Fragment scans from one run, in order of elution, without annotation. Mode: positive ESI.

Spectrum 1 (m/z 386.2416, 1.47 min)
367.3887 44
357.0486 46
341.2341 58
334.8491 47
331.2172 54
329.9905 42
321.3898 48
315.9532 42
314.2221 45
304.2032 39
302.8856 49
301.9857 38
299.9016 46
290.3380 53
285.8521 40
276.8888 40
270.8783 41
261.9134 49
260.9168 53
256.1288 100
247.2414 47
246.9129 40
239.9144 45
234.9039 40
224.8982 54
213.1300 72
201.1300 47
182.0808 39
172.9600 59
169.0687 39
168.0356 42
159.0796 40
148.9475 38
137.0669 37
115.0856 40
98.0215 54

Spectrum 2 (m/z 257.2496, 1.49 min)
241.9316 46
239.9483 43
236.9466 72
234.9511 38
230.9332 50
217.9284 100
216.9208 43
213.0283 44
212.9330 50
208.1275 47
200.9241 41
199.9218 41
194.9167 54
192.9342 50
187.9249 43
186.9130 59
186.0200 45
182.9627 49
180.0803 41
179.0030 53
168.0228 59
164.9771 46
158.9302 84
158.8992 37
154.0177 38
146.0591 55
142.9467 42
140.9644 37
138.9631 42
137.0716 64
134.9456 43
133.0794 53
131.9980 45
130.0661 50
116.9318 99
115.9725 39

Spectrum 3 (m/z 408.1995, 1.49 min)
358.8710 29
358.8447 31
353.8780 26
338.9165 27
335.2643 27
324.3461 30
319.9383 27
318.8748 26
318.3561 28
315.3697 33
309.9715 26
303.1939 28
300.8972 27
262.0873 26
257.0119 26
245.9257 25
238.0961 29
229.1261 25
227.0792 26
212.0923 36
197.0499 28
190.0892 32
188.0746 100
173.0699 35
170.9895 32
149.0251 31
146.0619 26
144.9716 30
137.0809 26
130.0888 26
120.0660 25
118.0659 34
113.0748 26
110.0938 25
102.0542 30
101.0494 25

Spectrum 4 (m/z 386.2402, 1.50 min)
376.2803 34
359.8746 43
316.8523 33
313.8800 45
313.3232 43
312.8795 43
306.8957 40
305.9690 34
296.9266 38
293.1799 33
289.2133 38
288.1448 47
285.2905 40
284.8620 37
282.8619 35
276.8957 34
271.9307 33
269.9181 40
260.9159 35
257.1386 63
256.1310 100
256.0747 35
237.0592 34
234.9039 38
232.9467 36
223.1586 34
216.8915 43
211.1508 38
200.1040 33
197.1365 41
181.0350 38
159.0762 57
153.0756 34
128.0404 36
127.0470 35
113.9632 43

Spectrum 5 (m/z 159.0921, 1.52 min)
156.9671 25
154.9849 31
152.9525 29
145.0027 20
143.9812 25
143.0752 29
142.9919 30
140.9611 46
138.9326 22
134.9454 64
133.9794 100
131.9728 25
130.0658 36
124.9738 33
123.9613 27
122.9508 17
120.9443 29
118.9304 20
118.0638 59
117.0581 72
116.9285 42
115.9712 31
115.0550 59
106.9652 21
101.9476 24
99.0270 38
97.9560 40
90.9501 44
89.9470 37
88.9536 41

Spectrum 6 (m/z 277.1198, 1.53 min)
268.8839 31
262.0487 35
260.1160 35
252.9537 34
252.8841 34
238.9106 33
237.0225 36
236.9506 50
234.9508 31
232.8860 35
230.9297 45
221.9316 41
216.9425 79
212.9220 55
203.9308 35
198.9258 32
194.9491 32
183.9042 44
181.0618 31
176.9692 36
171.1405 34
168.9269 33
166.0865 64
163.9256 47
162.9359 32
160.9908 31
156.1068 37
152.9523 76
149.0689 31
137.0273 36
136.0754 89
134.9442 90
129.1056 38
126.9236 31
124.0190 31
120.0804 100

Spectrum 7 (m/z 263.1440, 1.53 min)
246.9035 59
245.9319 45
244.9338 74
239.9361 52
238.9967 49
234.9526 67
230.9253 51
223.9442 65
216.9438 60
211.0634 49
210.0210 45
201.9183 51
200.9466 45
199.9267 51
198.9320 100
185.9060 45
178.1094 45
175.1260 53
171.9564 53
170.0146 47
164.9364 49
164.0939 52
162.0075 66
160.9908 46
152.9535 88
150.0059 56
146.0580 55
139.9996 60
136.0737 46
134.9756 48
133.0404 50
129.1021 44
128.9844 51
110.0706 48
106.9673 66
104.0523 63

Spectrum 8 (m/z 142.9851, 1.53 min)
142.9835 91
141.0589 33
134.9456 28
133.9776 100
128.9857 39
122.0213 31
121.0581 44
118.9347 31
117.0631 38
116.0505 44
115.9691 47
115.0536 44
106.0041 36
104.0096 32
103.9609 49
97.9920 26
97.9545 41
88.9531 48
88.9212 35

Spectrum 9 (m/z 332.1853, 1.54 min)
326.2413 43
303.1815 50
299.9019 46
297.0706 45
289.2201 41
276.9089 42
272.8866 42
264.9659 44
261.8893 49
258.9073 42
258.8593 42
245.9163 58
235.1108 45
232.1000 42
230.9373 45
228.0399 45
219.9829 51
210.1133 40
195.0742 100
192.0313 45
187.1055 83
181.0966 50
174.0216 42
168.9165 47
161.0160 53
156.0770 47
143.1180 46
142.0904 47
141.1086 45
138.0668 71
136.0645 45
132.0986 41
121.9891 41
118.0876 51
117.9989 50
110.0722 53

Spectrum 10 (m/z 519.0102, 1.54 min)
507.5183 38
498.4965 100
481.6857 40
480.4784 57
478.7332 40
465.2694 37
458.3283 41
452.0062 38
451.5032 38
442.4888 80
442.3813 40
440.9885 45
437.1811 38
433.5103 38
428.7169 42
427.8849 54
424.9724 53
424.4667 49
423.8232 41
419.4955 54
405.0137 37
396.6742 44
394.8672 44
387.1674 49
386.1773 47
384.6535 38
379.4565 41
368.7518 39
361.1253 43
352.1131 52
350.8930 42
311.1885 40
290.0600 45
231.1308 40
203.1475 42
171.0806 46

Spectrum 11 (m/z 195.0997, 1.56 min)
186.9361 46
178.9337 10
176.9798 47
175.7983 21
174.9838 45
173.9901 53
172.9704 52
172.9233 28
170.9635 36
168.9269 36
160.9857 34
158.9544 53
156.9634 100
154.0696 27
153.0683 47
152.9535 85
145.9509 42
140.9620 50
139.9619 47
138.9734 56
138.9523 62
136.9761 61
135.0473 38
134.9439 62
131.0690 64
130.0661 45
124.1098 41
120.9530 43
117.9449 53
116.9291 38
111.0816 42
111.0103 48

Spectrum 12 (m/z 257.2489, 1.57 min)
249.8676 25
240.9389 25
237.9426 30
236.9505 100
234.9527 29
221.9384 27
218.9422 93
216.9319 36
214.9203 27
212.9237 31
208.9321 34
200.9256 77
199.9210 30
198.9386 38
194.9158 25
193.9085 27
191.9375 34
187.1019 38
172.9704 26
170.9609 31
170.0669 34
168.0924 28
160.9933 38
158.9326 29
156.0795 26
142.0226 25
136.0808 27
133.9809 30
128.0382 40
127.9436 28
126.0395 25
119.0845 30
116.9893 30
115.9669 28
115.0301 38
98.9785 27

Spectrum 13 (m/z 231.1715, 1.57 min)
215.9546 40
209.9546 67
201.9635 42
199.9251 49
194.9093 49
192.9342 46
186.9658 48
186.9277 41
185.9364 45
185.0144 45
183.9199 55
181.9171 42
178.9471 40
178.9284 45
174.9628 53
169.9424 60
168.9295 64
156.9135 43
151.0901 50
150.1327 43
146.9094 60
142.9824 48
134.9421 58
133.9786 62
133.1047 42
132.1020 46
129.1010 45
128.9857 100
121.9619 56
121.1041 52
120.9552 89
119.0215 39
116.0683 89
112.9225 45
110.9747 42
91.0583 45

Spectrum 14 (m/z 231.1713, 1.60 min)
225.0295 44
214.9176 42
212.9218 77
210.9189 46
206.0768 45
200.9485 44
189.0397 38
182.9385 45
181.0323 41
178.9204 45
176.9771 51
176.8977 43
173.9324 49
170.9193 38
168.9268 40
165.9371 37
160.9478 47
160.9082 81
158.9318 64
148.9329 42
140.9596 58
140.9171 44
138.9349 40
132.0999 41
129.1078 45
129.0038 41
122.9662 38
122.9503 37
117.0733 45
116.9657 42
116.0706 100
110.0750 43
106.9652 43
101.1074 40
100.9674 36
97.9913 49

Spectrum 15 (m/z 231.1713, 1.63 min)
212.9270 40
209.9546 38
199.9295 43
182.0432 37
176.9427 52
174.9154 43
170.9713 46
169.0355 39
168.9289 41
162.0151 39
159.0698 54
158.9318 43
156.9384 42
154.9007 46
152.9538 47
151.0143 52
143.9478 37
142.0510 37
141.9324 39
138.9185 58
136.9365 37
132.0186 45
130.1070 37
129.1033 43
122.9728 42
120.9530 37
120.0856 40
118.9412 39
117.0604 46
116.0723 100
115.9653 39
113.9887 42
112.9203 41
109.0958 37
106.9601 36
100.9654 40

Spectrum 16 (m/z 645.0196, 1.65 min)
643.2992 48
631.3367 62
614.0893 52
610.2436 54
597.0855 50
581.8173 54
578.7730 47
562.7881 50
556.4888 73
543.2030 55
540.0026 47
529.2853 64
525.3186 51
523.2862 51
519.7049 73
519.0790 60
498.8665 65
496.7618 51
470.0251 100
458.8141 65
457.0723 48
452.8528 76
439.9318 45
439.8691 84
436.1123 49
429.8385 65
420.0826 76
416.2896 71
412.8574 72
392.8663 47
385.3759 80
384.1619 54
367.2438 47
351.1093 59
328.2358 48
303.0172 51

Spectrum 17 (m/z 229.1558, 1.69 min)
225.0176 35
224.1318 39
211.9027 41
209.9315 46
198.9430 44
194.9117 42
185.9196 34
184.1113 39
181.0779 40
181.0056 41
179.9548 54
174.9838 36
170.0617 35
167.9118 35
165.9192 38
162.0987 39
153.9337 50
153.0510 36
148.9110 40
144.0003 38
141.1346 39
140.9595 61
139.0885 34
138.9373 37
134.8993 37
132.0826 46
129.0649 35
122.0015 40
120.9683 34
116.0713 83
115.9627 37
114.1290 37
111.9833 36
110.0732 100
100.9914 39
93.0463 42

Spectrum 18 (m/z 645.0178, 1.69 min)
642.3707 63
628.2751 60
625.2906 86
624.0272 50
612.3250 80
578.7682 57
566.7847 100
552.1265 86
531.3936 86
517.8781 49
507.7560 63
488.5017 70
488.1630 46
487.7894 49
482.4810 47
481.8299 53
478.7898 73
468.1371 56
463.3525 80
448.8679 51
447.8439 63
441.1348 69
436.9314 59
426.1864 46
417.2972 50
412.1541 60
411.2213 83
382.2179 84
379.1425 63
377.9229 49
356.0715 84
309.1451 60
272.1375 47
258.1138 63
200.1546 61
132.9830 81

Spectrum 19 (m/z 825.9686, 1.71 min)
825.9758 100
823.3951 2
823.3294 9
823.0068 15
812.8188 3
806.5612 9
764.6838 2
746.9786 5
741.1158 7
719.0795 8
714.4016 13
683.8252 4
680.8308 8
680.7114 9
669.3875 3
663.2485 4
661.1949 9
661.0567 6
656.6737 2
656.0007 9
644.9963 6
644.0222 13
634.2654 7
616.7652 3
616.2068 9
599.1979 11
479.8006 5
438.9305 6
301.1355 8
203.0539 2
134.9987 6
130.9756 5

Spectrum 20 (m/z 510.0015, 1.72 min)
508.2404 100
501.2698 43
499.7827 49
495.4630 39
490.0292 56
474.3800 38
464.4198 39
461.2216 48
458.8227 40
454.1454 37
450.8349 43
446.8841 50
442.3520 43
436.1871 39
434.8456 39
428.6922 41
426.8482 46
426.0468 39
425.1887 43
421.3481 48
402.8458 37
400.1620 41
398.1739 43
392.4325 41
388.8923 44
373.6829 41
372.9052 37
368.8741 38
368.3163 41
366.1005 39
359.1388 39
353.0923 39
260.1417 39
203.0737 38
173.0935 42
165.1075 57

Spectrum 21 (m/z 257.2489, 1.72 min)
254.9645 54
252.9727 40
250.0500 40
249.0503 35
237.9533 35
236.9497 52
227.0162 41
224.0246 34
222.9267 41
221.9376 41
218.9352 41
212.9194 45
211.0345 38
204.9328 42
200.9269 67
199.9379 36
198.9200 65
194.9019 38
182.9601 42
180.9333 37
173.0097 42
169.0303 35
167.9970 43
167.9140 35
158.9720 80
158.9293 41
154.9626 49
153.0362 40
138.9731 40
138.0356 37
133.9798 37
124.9760 35
116.9334 100
113.0705 37
110.9768 42
107.0847 39

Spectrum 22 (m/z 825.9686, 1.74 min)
825.9697 100
823.3494 9
822.0023 21
819.9495 8
810.2052 12
782.3124 15
760.9901 9
751.0364 13
730.3196 12
716.8665 21
704.3305 7
699.9430 10
684.8821 11
684.4498 11
682.7379 13
648.2402 7
646.0329 11
644.4556 7
644.3698 7
644.0269 28
626.8044 7
622.0203 16
594.0258 14
550.9721 15
469.9258 12
441.1599 14
369.7270 19
369.1570 19
364.2066 19
339.8825 15
207.1295 11
203.0471 13
202.9320 12
201.2317 17
191.9624 13
177.0645 13

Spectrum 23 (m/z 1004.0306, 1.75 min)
948.9249 4
948.6735 9
947.2151 9
946.0182 13
945.1705 3
945.0347 26
944.9898 31
944.0011 100
943.3970 7
931.2598 5
921.2417 6
910.9053 11
909.9205 11
908.4023 4
886.6643 7
881.6224 9
855.3073 8
830.7899 5
830.6178 11
826.0814 16
818.6108 13
813.5679 15
760.6716 6
524.3292 11
496.8683 9
463.2026 11
430.9904 8
385.2431 8
189.1328 3
135.0011 10

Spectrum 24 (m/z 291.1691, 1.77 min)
273.8968 100
272.8965 41
272.1704 44
271.9745 45
269.9187 97
264.9465 40
259.1252 38
254.9230 40
251.9134 37
250.0815 42
248.0212 39
246.0256 38
243.1325 44
243.0193 44
242.9139 38
241.8821 53
239.9422 45
234.9375 47
232.9424 41
230.1455 41
229.0779 42
215.8903 44
213.0573 44
212.9295 50
211.1068 38
208.9149 40
206.9978 38
184.1167 45
180.9561 56
173.9114 44
167.1031 40
143.1204 38
136.0088 40
129.1015 62
120.0769 43
103.0538 40

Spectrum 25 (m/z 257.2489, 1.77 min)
254.9637 35
236.9472 100
234.9422 65
230.9342 78
222.9336 38
219.9378 60
218.8303 34
217.9362 36
217.0352 41
216.9315 41
210.9247 44
207.8892 35
200.9270 79
198.9196 48
197.1309 38
195.9090 44
194.8991 44
193.9112 39
191.0672 45
189.9492 35
185.9029 41
181.9872 49
177.0724 37
172.9390 34
171.0962 40
171.0754 36
171.0442 41
170.9323 35
164.0760 49
160.9882 38
158.9393 37
158.0649 34
142.0155 35
136.9458 37
133.9792 44
110.9894 37

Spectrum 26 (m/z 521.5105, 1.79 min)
518.8251 30
516.4977 29
508.0089 37
498.4933 42
497.6982 29
481.4935 33
480.4851 39
476.1458 32
475.2039 35
459.0785 34
458.2857 35
451.5008 53
451.0293 30
447.8060 33
447.3302 30
443.8434 34
442.4958 100
435.7092 35
428.3379 31
426.8374 41
424.1879 30
411.8107 30
404.4972 30
398.1739 30
395.4849 48
377.9809 29
374.1408 29
364.1573 28
321.3709 29
320.2196 35
312.9147 35
312.3728 33
206.0997 30
159.0824 34
150.9678 29
130.1660 35

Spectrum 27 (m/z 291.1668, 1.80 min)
288.9290 46
286.0574 49
269.9175 55
268.8937 51
266.9132 100
261.9102 52
258.1362 45
252.9062 60
251.0644 48
245.8851 44
243.9323 53
241.1089 49
239.9615 49
239.9175 49
233.9258 46
232.9345 46
230.9339 45
229.9463 43
224.1139 58
223.0426 43
220.0833 48
218.1566 48
208.0729 64
196.9214 44
194.9686 44
188.9221 47
185.9088 48
155.1138 44
147.9291 53
147.1193 45
146.0254 51
143.1157 55
134.9442 83
130.0866 45
129.1023 97
118.0876 43

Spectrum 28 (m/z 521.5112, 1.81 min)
519.2377 33
507.5049 62
498.4948 68
495.1840 33
493.2505 36
491.3253 41
482.2537 33
481.0002 37
480.4722 69
479.9968 40
478.7245 32
476.8365 32
456.9872 44
455.4951 48
455.2743 43
451.4974 68
442.4848 100
441.1013 31
435.2981 33
432.1440 38
430.7385 40
429.6735 35
429.3353 36
425.8414 53
424.4792 34
407.8392 36
406.3164 35
398.8016 38
391.3648 33
349.8872 45
300.1141 36
245.0775 31
244.0971 31
168.9838 36
142.0629 37
130.1638 31

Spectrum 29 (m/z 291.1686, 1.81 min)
289.0779 44
284.0548 33
278.1821 35
278.1190 37
275.9840 35
273.8836 37
272.9260 34
272.1310 34
271.0581 35
270.9274 40
267.9319 40
267.1116 33
260.9192 38
259.9010 34
257.1395 34
254.9210 58
251.9197 54
243.8857 36
240.0223 36
233.8923 36
231.9331 39
230.9765 32
230.9221 36
223.8846 39
213.9152 33
209.9416 39
206.9033 36
197.1365 34
191.9458 36
170.9271 32
168.1182 32
167.9118 34
152.9540 35
143.1168 49
136.0645 36
129.1020 100

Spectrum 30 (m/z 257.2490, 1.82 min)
254.9584 39
254.8755 39
252.9548 45
238.9521 40
237.9432 48
236.9518 80
234.9426 42
234.9306 56
230.9281 39
227.0762 42
223.8935 50
222.9446 46
218.9440 42
217.9245 46
216.9405 50
212.9360 42
200.9398 43
200.9218 60
198.9345 41
198.9121 49
194.9121 100
185.1037 44
183.9142 42
169.9164 43
167.9170 56
165.9038 46
161.9999 39
153.9609 46
152.9531 67
142.9860 44
134.9434 44
133.9786 43
116.9334 45
115.9712 53
101.9481 45
91.0546 45

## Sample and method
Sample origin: Homo sapiens
MS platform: maXis
Clinical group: cystic fibrosis
Method: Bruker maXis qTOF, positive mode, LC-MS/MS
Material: sputum
Extract: ethyl acetate then methanol
Study: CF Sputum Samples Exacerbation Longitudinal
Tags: cystic fibrosis, sputum
